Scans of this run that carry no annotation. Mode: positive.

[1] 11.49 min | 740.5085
740.509(100.0)
431.283(5.9)
467.312(5.3)
737.500(5.2)
460.303(5.2)
489.322(4.9)
402.261(4.8)
447.294(4.8)
409.267(4.6)
496.334(4.4)

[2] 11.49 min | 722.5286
720.827(100.0)
438.289(32.9)
467.311(29.7)
447.294(28.2)
409.269(27.3)
496.332(26.5)
679.459(25.1)
117.095(21.9)
505.336(21.6)
525.352(20.7)

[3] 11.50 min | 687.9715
684.965(100.0)
684.718(90.8)
117.096(88.6)
685.707(69.8)
686.449(68.0)
685.962(66.3)
685.213(65.0)
667.447(64.8)
447.292(62.9)
685.462(60.1)

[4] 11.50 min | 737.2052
735.502(100.0)
431.281(98.8)
460.302(95.8)
447.295(82.6)
467.310(82.1)
409.270(82.0)
117.095(80.3)
438.289(77.6)
496.331(77.0)
489.323(76.2)

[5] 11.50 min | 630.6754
630.673(100.0)
438.285(9.4)
226.953(9.0)
158.968(6.9)
409.266(6.1)
447.291(5.5)
496.327(5.3)
90.980(5.2)
99.083(4.9)
467.312(4.7)

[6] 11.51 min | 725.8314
725.832(100.0)
467.309(8.6)
438.288(8.5)
447.293(7.5)
409.268(7.4)
706.482(7.2)
496.330(7.1)
679.458(6.9)
706.149(6.2)
505.334(6.1)

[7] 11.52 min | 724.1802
721.161(100.0)
720.825(65.4)
721.495(65.0)
447.293(43.3)
438.289(37.7)
467.309(37.4)
409.267(37.2)
621.418(35.2)
679.458(34.2)
721.828(33.5)

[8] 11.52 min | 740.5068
740.506(100.0)
431.280(5.8)
438.289(5.7)
460.301(5.1)
737.499(4.9)
489.322(4.8)
467.308(4.7)
496.331(4.7)
409.267(4.5)
447.293(4.2)

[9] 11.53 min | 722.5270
720.827(100.0)
438.289(68.9)
467.310(62.6)
409.269(57.2)
447.293(56.4)
679.460(49.5)
496.331(48.8)
389.252(45.7)
505.334(42.4)
525.351(42.1)

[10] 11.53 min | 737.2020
467.310(100.0)
431.281(99.9)
117.095(93.1)
438.291(91.4)
460.302(90.1)
489.322(83.0)
402.260(80.8)
518.342(73.1)
496.330(72.3)
447.292(71.3)

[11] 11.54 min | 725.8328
725.834(100.0)
467.310(8.8)
438.289(8.5)
496.331(7.8)
409.269(7.6)
447.295(7.5)
679.462(6.9)
505.335(5.9)
563.377(5.7)
389.254(5.7)

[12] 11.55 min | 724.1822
721.162(100.0)
447.294(72.7)
438.290(71.8)
721.495(71.0)
679.460(69.8)
496.332(66.6)
467.310(66.0)
720.825(65.0)
621.420(61.3)
409.270(60.6)

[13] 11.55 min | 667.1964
667.196(100.0)
496.332(6.7)
409.270(6.3)
226.954(6.2)
663.948(6.1)
525.355(6.1)
467.312(6.0)
554.372(5.7)
504.325(5.4)
663.694(5.2)

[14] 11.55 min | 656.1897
656.191(100.0)
652.688(20.5)
652.938(12.5)
653.187(8.7)
653.440(6.5)
496.330(6.5)
525.353(5.7)
438.289(5.5)
555.372(5.3)
482.319(5.3)

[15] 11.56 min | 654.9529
652.685(100.0)
652.439(69.2)
652.937(68.6)
653.193(34.4)
651.426(19.6)
651.774(18.8)
438.291(18.7)
89.063(18.5)
653.430(18.1)
175.136(17.2)

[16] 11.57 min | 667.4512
667.452(100.0)
554.373(11.1)
226.955(10.8)
467.314(9.9)
496.337(9.8)
438.291(8.5)
583.391(8.1)
409.275(8.0)
117.094(6.9)
525.854(6.4)

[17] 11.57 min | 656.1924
656.194(100.0)
652.943(13.1)
652.690(9.9)
653.193(7.6)
540.359(6.4)
409.271(6.0)
496.335(5.5)
482.317(4.5)
533.357(4.3)
438.293(4.3)

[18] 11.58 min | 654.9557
652.688(100.0)
652.444(88.3)
652.940(80.9)
653.193(43.4)
554.370(35.8)
117.097(33.9)
424.276(32.9)
482.319(32.3)
453.299(30.1)
409.263(28.7)

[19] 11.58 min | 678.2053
678.206(100.0)
175.137(7.2)
525.356(7.0)
554.380(6.8)
607.396(6.2)
117.095(6.0)
447.295(6.0)
511.338(5.9)
553.327(5.7)
409.274(5.6)

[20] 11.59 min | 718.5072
438.293(100.0)
467.314(99.6)
505.337(99.3)
447.297(92.2)
117.095(90.1)
621.423(86.7)
563.379(84.8)
679.465(81.5)
409.270(80.9)
496.333(79.4)

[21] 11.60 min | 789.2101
789.212(100.0)
475.312(5.2)
438.294(5.1)
740.511(4.8)
446.290(4.7)
447.293(4.6)
621.422(3.9)
157.127(3.9)
467.314(3.7)
737.503(3.6)

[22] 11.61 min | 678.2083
678.208(100.0)
467.314(10.8)
525.354(9.5)
583.396(8.9)
489.327(8.2)
447.292(7.7)
475.309(7.7)
460.301(7.6)
496.333(7.2)
583.896(7.0)

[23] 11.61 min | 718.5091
438.292(100.0)
467.312(94.6)
496.333(92.9)
117.096(92.5)
447.296(90.7)
679.464(88.1)
563.380(82.6)
505.338(81.1)
409.271(78.9)
621.424(72.6)

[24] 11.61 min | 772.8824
769.864(100.0)
769.528(94.1)
770.197(87.5)
725.837(48.0)
725.505(46.1)
770.533(42.5)
726.170(39.4)
175.138(24.5)
482.319(24.4)
453.298(22.7)

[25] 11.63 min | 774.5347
774.535(100.0)
725.835(9.1)
725.497(7.1)
726.172(6.3)
438.289(5.9)
117.096(5.2)
175.136(5.0)
511.337(5.0)
467.315(4.8)
453.296(4.8)

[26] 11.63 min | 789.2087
789.210(100.0)
438.292(4.7)
117.095(4.7)
175.136(4.3)
504.328(4.3)
533.350(4.3)
562.373(4.3)
740.509(4.3)
447.293(3.8)
186.129(3.7)

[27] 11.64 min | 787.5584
679.462(100.0)
175.138(98.9)
117.095(92.9)
475.309(89.1)
446.288(87.4)
784.537(86.2)
784.201(81.2)
438.291(76.8)
157.126(73.6)
740.509(73.4)

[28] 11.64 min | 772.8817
769.863(100.0)
769.529(89.2)
770.198(68.3)
725.500(60.5)
725.832(56.2)
726.175(43.3)
770.532(43.1)
117.095(35.8)
424.276(35.4)
438.292(34.4)

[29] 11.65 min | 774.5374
774.536(100.0)
725.838(8.5)
726.168(5.6)
453.300(5.5)
725.505(5.5)
482.318(4.7)
438.294(4.7)
117.095(4.6)
467.314(4.4)
496.333(4.2)

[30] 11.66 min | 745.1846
745.185(100.0)
725.837(72.8)
725.502(54.7)
726.170(39.2)
741.518(27.0)
726.505(16.9)
741.850(14.2)
467.313(10.3)
438.293(9.8)
447.297(8.6)

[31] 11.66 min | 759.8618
759.861(100.0)
740.512(23.4)
740.181(13.9)
740.846(10.0)
756.193(6.2)
460.305(6.1)
741.182(5.5)
431.285(5.1)
438.292(5.1)
467.313(5.1)

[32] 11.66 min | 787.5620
447.296(100.0)
446.290(97.2)
475.310(92.0)
117.096(90.7)
157.126(81.8)
562.374(78.9)
417.270(77.0)
505.338(74.8)
496.336(74.6)
467.315(69.8)

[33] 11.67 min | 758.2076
755.187(100.0)
755.524(73.2)
754.855(62.8)
755.856(30.3)
740.511(20.8)
740.179(18.5)
756.189(16.6)
740.846(11.0)
460.305(9.9)
117.095(9.7)

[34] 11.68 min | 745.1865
745.186(100.0)
725.504(48.4)
725.839(47.5)
726.172(31.6)
741.517(16.9)
726.506(15.5)
496.335(11.8)
438.293(10.3)
447.297(10.1)
467.312(9.8)

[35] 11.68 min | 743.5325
740.514(100.0)
740.849(69.0)
740.180(68.0)
741.182(36.6)
725.503(14.9)
741.517(12.9)
725.837(12.8)
726.174(8.7)
741.852(4.7)
737.505(4.1)

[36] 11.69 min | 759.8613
759.862(100.0)
740.513(12.5)
740.182(8.5)
467.315(6.9)
460.308(6.2)
740.853(6.1)
438.292(6.0)
447.295(4.9)
496.336(4.8)
518.347(4.6)

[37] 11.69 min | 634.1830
634.182(100.0)
226.956(25.1)
630.925(13.2)
631.411(10.7)
158.969(9.9)
630.675(6.8)
631.179(6.1)
554.376(5.1)
90.981(4.7)
467.316(4.7)

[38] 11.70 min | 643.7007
641.428(100.0)
641.687(95.8)
640.421(87.4)
640.918(73.0)
641.933(51.0)
389.253(49.2)
409.274(48.7)
642.185(45.0)
496.332(39.7)
518.349(39.4)

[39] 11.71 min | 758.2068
755.187(100.0)
754.852(72.8)
755.524(71.4)
755.853(29.1)
740.511(28.4)
740.179(22.0)
117.096(19.0)
489.325(18.9)
447.296(17.9)
467.313(17.0)

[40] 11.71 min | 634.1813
634.180(100.0)
226.955(29.4)
631.409(10.2)
158.968(10.1)
630.677(7.8)
90.982(7.0)
631.181(6.7)
496.336(6.0)
409.272(4.2)
467.318(4.2)

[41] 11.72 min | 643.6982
640.414(100.0)
641.422(78.9)
640.917(69.4)
641.935(63.6)
554.372(46.3)
117.096(42.8)
641.686(42.4)
438.296(42.3)
496.335(41.0)
518.347(39.8)

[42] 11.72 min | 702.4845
699.964(100.0)
700.470(91.1)
226.956(90.5)
700.221(88.4)
438.293(73.7)
467.311(68.3)
117.095(64.8)
702.482(64.5)
699.454(63.5)
554.374(59.9)

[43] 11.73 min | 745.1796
745.180(100.0)
725.833(24.6)
725.497(23.8)
726.166(12.3)
438.290(9.2)
467.308(8.9)
496.331(8.5)
409.269(8.1)
737.499(7.7)
525.352(7.4)

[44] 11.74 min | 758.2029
755.182(100.0)
755.518(66.6)
754.848(66.5)
117.095(38.5)
467.310(36.4)
740.513(34.1)
409.268(32.1)
489.320(29.8)
460.303(29.3)
621.418(26.9)

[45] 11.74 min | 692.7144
692.715(100.0)
689.210(18.4)
689.461(17.4)
689.711(12.8)
175.137(10.1)
525.350(8.6)
117.095(8.5)
447.292(8.3)
519.332(7.2)
438.291(7.0)

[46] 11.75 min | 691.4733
689.211(100.0)
689.458(76.0)
688.958(73.4)
689.712(61.1)
670.951(30.7)
691.467(25.8)
447.295(24.8)
117.095(22.6)
467.310(21.1)
175.136(21.0)

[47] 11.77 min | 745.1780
745.178(100.0)
725.831(16.1)
725.496(14.5)
467.309(9.1)
726.165(8.6)
438.288(8.5)
496.329(7.4)
525.351(7.1)
409.267(6.5)
447.292(6.4)

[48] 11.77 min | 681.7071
681.706(100.0)
678.452(29.1)
678.202(28.1)
678.704(14.3)
679.460(9.7)
678.957(8.4)
482.310(7.5)
504.327(7.4)
677.952(6.6)
157.124(6.1)

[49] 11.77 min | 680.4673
678.200(100.0)
678.456(67.3)
677.403(62.5)
677.953(57.5)
678.700(46.0)
677.208(23.8)
678.955(23.1)
676.960(19.6)
577.382(14.0)
475.307(14.0)

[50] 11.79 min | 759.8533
759.854(100.0)
467.308(5.5)
438.288(5.0)
431.278(4.7)
447.292(4.6)
737.498(4.6)
460.301(4.6)
117.095(4.4)
489.323(4.2)
409.268(3.8)

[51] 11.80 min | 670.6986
670.698(100.0)
667.197(42.2)
667.444(38.6)
667.696(26.8)
667.947(14.0)
656.441(7.9)
496.329(7.8)
666.943(7.8)
410.255(5.8)
453.291(5.5)

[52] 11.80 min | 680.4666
678.201(100.0)
677.407(67.6)
678.454(65.3)
677.952(56.5)
678.701(34.0)
409.267(28.5)
678.951(25.5)
525.349(25.1)
117.094(21.5)
99.085(21.2)

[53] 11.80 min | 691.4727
689.457(100.0)
689.206(80.7)
688.957(59.7)
691.476(56.9)
438.287(53.5)
671.197(52.8)
689.707(46.8)
117.094(44.3)
679.458(42.9)
468.305(39.1)

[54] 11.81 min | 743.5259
740.506(100.0)
740.171(60.9)
740.840(60.6)
409.268(36.1)
438.288(34.9)
467.308(33.9)
447.292(33.8)
737.499(32.2)
679.459(32.0)
741.175(31.5)

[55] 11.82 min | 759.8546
759.853(100.0)
438.288(6.1)
467.310(5.1)
460.302(5.1)
489.323(4.8)
431.280(4.6)
518.342(4.1)
409.271(3.9)
402.259(3.9)
496.330(3.8)

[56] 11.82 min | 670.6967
670.699(100.0)
667.699(22.9)
667.445(22.8)
667.197(22.4)
667.952(5.9)
666.947(5.1)
453.290(5.1)
417.264(4.9)
467.317(4.7)
621.405(4.7)

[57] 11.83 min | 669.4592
667.196(100.0)
666.456(73.1)
666.946(71.2)
667.444(60.3)
666.206(55.5)
667.695(30.4)
665.954(29.5)
666.705(27.5)
667.942(22.9)
226.954(18.2)

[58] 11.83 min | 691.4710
689.453(100.0)
670.946(96.4)
117.095(94.6)
691.461(76.8)
175.135(73.1)
467.310(70.4)
689.205(68.4)
447.289(61.7)
438.288(58.3)
688.960(58.3)

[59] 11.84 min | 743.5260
740.504(100.0)
467.309(64.7)
438.288(59.0)
496.330(58.8)
740.174(57.7)
740.839(55.0)
409.268(53.1)
737.500(49.7)
505.333(47.7)
679.459(46.6)

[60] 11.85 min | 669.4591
667.193(100.0)
667.445(92.6)
666.456(67.8)
666.945(67.2)
666.202(59.1)
667.694(42.5)
666.707(32.5)
665.958(31.0)
226.953(22.9)
511.337(15.3)

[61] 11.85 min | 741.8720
438.289(100.0)
467.311(94.1)
740.171(93.9)
737.501(80.8)
496.328(79.9)
409.268(75.6)
447.294(72.2)
525.351(71.8)
679.458(62.6)
380.247(57.4)

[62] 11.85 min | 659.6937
659.692(100.0)
656.189(43.5)
656.439(33.4)
656.691(28.7)
656.941(12.2)
657.190(7.8)
554.373(5.9)
496.328(4.9)
410.261(4.5)
583.392(4.4)

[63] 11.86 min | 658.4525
656.190(100.0)
656.439(90.4)
655.936(78.2)
656.692(42.2)
656.939(22.6)
467.305(9.8)
175.134(7.9)
569.374(7.4)
438.289(7.3)
526.345(7.2)

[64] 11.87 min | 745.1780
745.179(100.0)
467.310(8.6)
438.289(8.0)
409.267(6.9)
447.293(6.5)
496.331(6.3)
679.459(6.2)
525.351(6.0)
737.501(5.8)
554.372(4.9)

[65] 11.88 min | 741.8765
467.310(100.0)
438.289(96.9)
409.268(77.3)
496.330(71.4)
737.500(71.2)
447.293(65.5)
525.351(65.4)
380.247(56.6)
389.252(55.6)
679.459(53.7)

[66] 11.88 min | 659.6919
659.694(100.0)
656.443(24.1)
656.187(20.4)
656.691(16.4)
656.937(7.8)
525.344(6.7)
511.338(5.4)
431.280(5.2)
467.307(5.0)
447.296(4.7)

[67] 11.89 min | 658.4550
656.190(100.0)
656.440(83.1)
655.936(68.4)
656.690(45.7)
656.936(22.4)
496.329(13.8)
525.350(12.6)
505.337(12.2)
117.094(11.5)
447.294(10.7)

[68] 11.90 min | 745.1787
745.179(100.0)
467.310(7.7)
438.289(7.7)
496.331(7.2)
409.268(6.9)
447.293(6.0)
737.502(5.9)
525.352(5.8)
679.459(5.3)
380.248(5.2)

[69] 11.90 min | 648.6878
648.687(100.0)
645.184(61.0)
645.433(60.4)
645.682(34.4)
645.933(16.3)
646.925(9.8)
644.932(8.8)
646.436(8.2)
496.335(6.9)
646.194(6.6)

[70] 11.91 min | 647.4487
645.183(100.0)
645.434(80.4)
644.929(55.0)
645.683(34.7)
645.934(16.6)
467.309(7.0)
525.853(5.7)
438.791(5.3)
496.326(4.9)
554.366(4.9)

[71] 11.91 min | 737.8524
467.311(100.0)
438.290(99.2)
496.330(91.7)
117.095(89.8)
447.292(86.2)
409.268(81.7)
505.333(77.2)
563.374(77.2)
679.459(72.4)
621.419(71.2)

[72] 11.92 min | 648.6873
648.689(100.0)
645.183(33.3)
645.433(31.1)
645.684(22.8)
645.931(13.1)
646.425(8.0)
644.930(5.9)
438.286(5.4)
489.326(5.2)
554.376(5.1)

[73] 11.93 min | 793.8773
793.878(100.0)
745.179(13.3)
744.846(9.7)
745.513(8.7)
117.094(6.5)
774.531(6.1)
496.334(5.4)
774.197(5.0)
569.382(4.4)
482.814(4.0)

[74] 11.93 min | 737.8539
438.289(100.0)
496.330(96.8)
505.335(92.6)
467.311(90.3)
447.293(88.1)
117.095(87.5)
409.267(78.3)
679.454(68.5)
563.375(68.2)
621.420(65.7)

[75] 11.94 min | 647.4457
645.184(100.0)
645.433(80.5)
644.932(73.3)
645.681(54.8)
645.934(14.1)
467.312(9.0)
409.268(8.6)
634.428(7.9)
496.331(7.8)
380.246(7.5)

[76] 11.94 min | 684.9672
681.707(100.0)
681.957(91.8)
681.457(63.8)
682.210(57.8)
682.457(31.2)
684.962(30.6)
682.707(10.9)
670.951(10.0)
670.447(7.2)
670.701(7.2)

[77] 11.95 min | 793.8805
793.880(100.0)
745.183(10.2)
744.850(9.0)
745.519(8.1)
511.333(5.4)
496.332(5.0)
745.857(4.6)
117.094(4.5)
482.323(4.2)
569.378(4.0)

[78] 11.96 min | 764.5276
764.530(100.0)
745.182(82.4)
744.846(65.5)
745.515(50.8)
760.859(26.2)
745.847(20.7)
761.192(17.5)
760.528(12.2)
746.184(9.9)
467.314(9.6)

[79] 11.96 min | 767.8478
764.529(100.0)
764.863(81.2)
764.194(68.4)
745.182(63.5)
744.847(60.2)
745.517(48.1)
765.197(44.1)
745.849(26.3)
765.531(16.9)
746.189(10.2)

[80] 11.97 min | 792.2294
745.183(100.0)
789.208(94.9)
788.868(85.5)
745.517(82.4)
789.544(75.7)
744.846(74.2)
482.314(51.7)
175.137(47.7)
395.255(45.7)
496.332(44.0)

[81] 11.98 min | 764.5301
764.529(100.0)
745.184(54.8)
744.849(44.6)
745.519(31.5)
760.861(20.4)
745.852(17.5)
438.294(12.4)
761.196(9.8)
760.531(8.8)
467.312(7.5)

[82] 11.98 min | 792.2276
745.186(100.0)
744.846(98.8)
789.213(79.6)
789.543(67.7)
745.516(60.5)
788.874(57.7)
117.095(41.3)
511.341(39.7)
467.311(39.3)
233.178(38.3)

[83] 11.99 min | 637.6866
637.683(100.0)
634.429(54.1)
634.181(50.2)
634.681(35.2)
226.955(24.7)
634.931(14.0)
409.272(13.0)
467.314(12.7)
525.356(10.5)
438.293(9.7)

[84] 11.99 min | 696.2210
692.716(100.0)
692.967(91.6)
696.222(88.9)
693.217(51.0)
693.471(34.4)
692.471(22.5)
681.956(18.9)
693.729(13.8)
681.716(11.7)
226.956(10.7)

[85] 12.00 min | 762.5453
759.859(100.0)
759.524(80.5)
760.194(74.7)
760.528(34.5)
745.183(16.8)
760.860(15.6)
744.849(12.9)
745.520(7.3)
496.333(4.7)
467.312(4.7)

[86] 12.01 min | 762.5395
759.858(100.0)
759.523(75.7)
760.192(71.2)
760.526(37.5)
760.859(15.3)
744.847(14.6)
745.182(13.7)
745.514(6.1)
438.288(4.7)
525.355(4.6)

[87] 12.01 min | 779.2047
779.204(100.0)
759.859(15.5)
759.520(10.6)
760.192(7.9)
460.302(7.0)
431.282(6.6)
117.095(6.1)
489.321(5.2)
467.310(5.1)
438.289(5.0)

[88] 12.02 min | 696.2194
696.219(100.0)
692.965(77.4)
692.710(71.3)
693.216(40.7)
693.468(25.9)
692.464(15.9)
681.711(13.0)
447.294(11.5)
117.096(10.9)
681.456(10.0)

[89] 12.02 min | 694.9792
692.716(100.0)
692.965(98.0)
692.465(69.8)
693.214(54.4)
691.971(21.2)
691.475(17.0)
693.463(15.5)
691.726(13.6)
692.222(12.6)
525.356(11.2)

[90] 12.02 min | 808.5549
808.554(100.0)
745.180(7.5)
737.499(5.4)
475.308(5.3)
409.269(5.2)
533.350(4.7)
117.094(4.5)
621.418(4.4)
744.842(4.3)
795.556(4.3)

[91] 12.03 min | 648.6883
648.688(100.0)
645.436(8.2)
554.375(5.8)
467.313(5.6)
496.334(5.0)
460.303(4.9)
402.262(4.8)
645.181(4.8)
646.427(4.7)
409.271(4.4)

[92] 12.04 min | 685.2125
681.959(100.0)
685.212(78.7)
681.708(75.2)
682.208(54.5)
682.455(23.9)
681.460(16.2)
682.716(12.7)
670.705(12.4)
446.286(7.9)
670.459(7.6)

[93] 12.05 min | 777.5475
774.534(100.0)
774.195(76.7)
774.871(73.1)
409.267(35.1)
117.095(32.3)
775.201(31.9)
518.346(31.5)
460.303(29.5)
759.524(28.7)
175.138(28.3)

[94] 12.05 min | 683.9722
681.708(100.0)
681.959(74.3)
681.457(66.1)
682.208(52.5)
682.459(24.1)
680.967(12.6)
670.449(12.0)
496.331(8.9)
680.715(8.6)
670.700(8.4)

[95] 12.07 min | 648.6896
648.688(100.0)
645.434(4.6)
525.352(4.6)
467.312(4.2)
409.269(4.1)
554.373(4.0)
461.295(4.0)
431.281(3.8)
447.293(3.8)
583.397(3.8)

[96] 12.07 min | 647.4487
645.180(100.0)
644.940(96.3)
645.432(82.9)
467.311(76.2)
554.379(69.1)
438.289(64.2)
496.333(61.3)
525.351(59.3)
645.678(57.7)
496.837(53.2)

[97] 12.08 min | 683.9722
681.708(100.0)
681.960(93.7)
681.460(83.8)
682.211(70.1)
682.459(21.8)
680.464(16.5)
680.971(16.1)
680.722(14.3)
670.703(10.6)
681.226(8.8)

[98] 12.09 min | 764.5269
764.529(100.0)
745.183(19.2)
744.846(13.7)
467.310(11.1)
409.268(11.0)
745.516(10.6)
438.289(10.4)
496.330(10.4)
447.294(8.8)
380.248(8.0)

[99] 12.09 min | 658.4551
525.353(100.0)
409.269(98.0)
438.288(92.7)
554.375(88.5)
496.331(86.1)
117.094(82.2)
389.254(79.8)
583.392(74.4)
525.854(71.1)
511.334(68.9)

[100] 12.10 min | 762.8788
759.856(100.0)
759.522(73.3)
760.192(68.1)
760.525(34.8)
745.181(23.9)
744.846(23.8)
467.310(22.3)
438.290(19.7)
447.295(17.8)
496.333(17.1)

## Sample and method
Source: Mus musculus
Mass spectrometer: impact
Method: LC-MS C18 positive ESI, maXis Impact
Material: feces
Health: Chagas disease (infected)
Infection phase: post
Time: day 35 post-infection
Latitude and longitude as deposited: 32.84 N, 117.26 W
Extract: 50% methanol
Treatment: Trypanosoma cruzi infection (CL+Luc)
Repository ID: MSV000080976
